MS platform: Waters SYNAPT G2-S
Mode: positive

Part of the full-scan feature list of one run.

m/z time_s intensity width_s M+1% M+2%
375.8511 23 3.0e2 16 - -
222.9595 31 2.7e2 20 - -
110.0716 43 1.1e4 17 - -
178.0586 43 6.7e3 23 - -
603.0856 47 8.6e3 26 - -
257.1471 47 8.1e3 30 - -
112.0521 47 5.1e3 24 - -
162.0763 47 4.4e3 39 - -
126.0547 52 1.6e3 30 - -
270.9142 55 6.1e3 30 - -
283.0182 55 5.4e3 25 - -
286.8872 55 3.6e3 26 - -
232.9585 60 3.2e3 25 - -
164.9304 60 3.0e3 33 - -
320.9740 60 2.1e3 25 - -
252.0772 64 1.5e4 21 - -
118.0867 64 1.5e4 21 - -
588.1880 64 1.2e4 25 30 -
103.0393 64 8.7e3 17 - -
526.1724 64 8.5e3 26 - -
347.0847 64 8.2e3 34 - -
331.1105 64 7.8e3 17 - -
647.1145 64 6.2e3 26 - -
164.9885 64 5.6e3 17 - -
273.1082 64 5.2e3 12 - -
291.1186 64 4.3e3 12 - -
489.1123 64 4.1e3 16 - -
459.1465 64 3.8e3 16 - -
485.0618 64 3.5e3 30 - -
144.0660 64 3.0e3 38 - -
294.5978 64 2.7e3 16 - -
102.0917 64 2.7e3 54 - -
511.0942 64 2.5e3 16 - -
504.1899 64 2.3e3 25 - -
274.0904 64 2.2e3 12 - -
211.1058 64 1.9e3 76 - -
486.1791 64 1.9e3 25 - -
126.0225 64 1.8e3 42 - -
260.0739 64 1.8e3 30 - -
125.0003 64 1.7e3 16 - -
249.1333 64 1.2e3 45 - -
644.0102 64 1.0e3 29 - -
156.0770 68 1.2e4 29 12 -
127.0330 68 1.1e4 16 - -
144.1021 68 9.0e3 25 - -
442.9635 68 5.3e3 21 - -
346.0406 68 5.2e3 16 - -
809.1652 68 4.8e3 16 - -
668.0240 68 3.9e3 21 32 -
181.0835 68 3.7e3 34 - -
116.0711 68 3.5e3 102 - -
259.1285 68 3.2e3 21 - -
277.1386 68 3.2e3 24 - -
198.0877 68 2.5e3 16 - -
330.0746 68 2.2e3 24 - -
410.0019 68 2.2e3 26 - -
424.0025 68 2.1e3 29 - -
449.0760 68 2.0e3 17 - -
225.1231 68 2.0e3 67 - -
147.0766 68 1.7e3 24 - -
648.9812 68 1.5e3 21 - -
128.0708 68 1.3e3 67 - -
204.0862 68 1.1e3 26 - -
763.1490 68 9.1e2 21 - -
262.1281 73 8.2e3 72 - -
387.0093 73 7.5e3 29 19 -
402.0196 73 6.7e3 24 - -
832.3040 73 6.1e3 14 - -
560.0757 73 5.5e3 17 - -
652.0498 73 5.2e3 37 22 -
582.0591 73 4.7e3 24 - -
295.1491 73 4.7e3 24 - -
584.0724 73 4.7e3 17 - -
611.0252 73 3.7e3 41 - -
408.9906 73 3.5e3 29 - -
248.1120 73 3.1e3 17 - -
158.0438 73 3.1e3 42 - -
291.1540 73 2.8e3 54 - -
273.1437 73 2.8e3 54 - -
277.1021 73 2.6e3 21 - -
148.0607 73 2.4e3 17 - -
400.1329 73 2.1e3 17 - -
146.0611 73 2.0e3 14 - -
147.1133 73 1.6e3 68 - -
101.0601 73 1.6e3 21 - -
756.0520 73 1.5e3 17 - -
161.1365 73 1.5e3 21 - -
604.0372 73 1.5e3 33 - -
150.0560 73 1.4e3 72 - -
200.1217 73 1.3e3 17 - -
330.0907 73 1.3e3 34 - -
600.0445 73 1.2e3 26 - -
120.9662 73 1.2e3 21 - -
448.9718 73 1.1e3 26 - -
122.0714 73 1.1e3 24 - -
620.0139 73 9.6e2 16 - -
426.9895 76 1.4e4 29 11 -
310.1279 76 1.4e4 29 18 -
386.0456 76 1.3e4 26 - -
664.1133 76 1.1e4 38 29 -
